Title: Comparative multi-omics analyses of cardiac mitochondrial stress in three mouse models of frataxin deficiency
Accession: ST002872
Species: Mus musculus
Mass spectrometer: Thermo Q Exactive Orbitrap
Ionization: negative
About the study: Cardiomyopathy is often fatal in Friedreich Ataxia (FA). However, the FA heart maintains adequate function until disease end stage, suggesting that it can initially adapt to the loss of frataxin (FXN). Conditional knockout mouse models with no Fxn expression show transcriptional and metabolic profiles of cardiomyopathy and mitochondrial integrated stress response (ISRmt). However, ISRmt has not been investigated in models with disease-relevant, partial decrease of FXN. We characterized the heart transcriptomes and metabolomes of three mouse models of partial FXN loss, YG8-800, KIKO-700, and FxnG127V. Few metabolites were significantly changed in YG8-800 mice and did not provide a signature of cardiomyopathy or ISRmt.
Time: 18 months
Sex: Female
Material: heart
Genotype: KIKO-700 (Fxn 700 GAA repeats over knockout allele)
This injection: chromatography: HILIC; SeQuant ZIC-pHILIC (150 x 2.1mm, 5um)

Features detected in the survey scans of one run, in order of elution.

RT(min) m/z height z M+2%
10.62 382.075 1.2e5 - -
10.62 98.036 5.3e4 - -
10.62 126.014 4.9e4 - -
10.62 173.082 4.9e4 - -
10.62 272.072 2.2e4 - -
10.64 281.996 8.6e4 - -
10.64 129.031 6.1e4 - -
10.64 140.046 5.8e4 - -
10.64 180.066 4.7e4 - -
10.64 115.015 4.4e4 - -
10.64 82.030 1.9e4 - -
10.64 84.045 1.5e4 - -
10.66 227.065 1.0e5 - -
10.66 154.087 5.2e4 - -
10.66 127.034 3.8e4 - -
10.66 233.030 3.8e4 - -
10.68 130.042 6.5e4 - -
10.68 131.071 4.4e4 - -
10.68 203.023 4.2e4 - -
10.68 433.113 4.0e4 - -
10.68 125.047 3.8e4 - -
10.68 107.025 3.2e4 - -
10.68 227.202 2.7e4 - -
10.70 572.079 1.1e5 1 -
10.70 432.129 4.4e4 - -
10.70 808.117 3.6e4 - -
10.70 129.092 3.2e4 - -
10.70 176.046 3.2e4 - -
10.70 116.929 2.8e4 - -
10.70 174.992 2.7e4 - -
10.70 111.045 2.7e4 - -
10.70 181.025 2.5e4 - -
10.72 425.568 9.0e4 2 -
10.72 128.030 6.1e4 - -
10.72 771.061 5.5e4 - -
10.74 89.021 4.5e4 - -
10.74 141.056 3.5e4 - -
10.74 396.018 2.7e4 - -
10.74 190.026 2.4e4 - -
10.74 194.046 2.4e4 - -
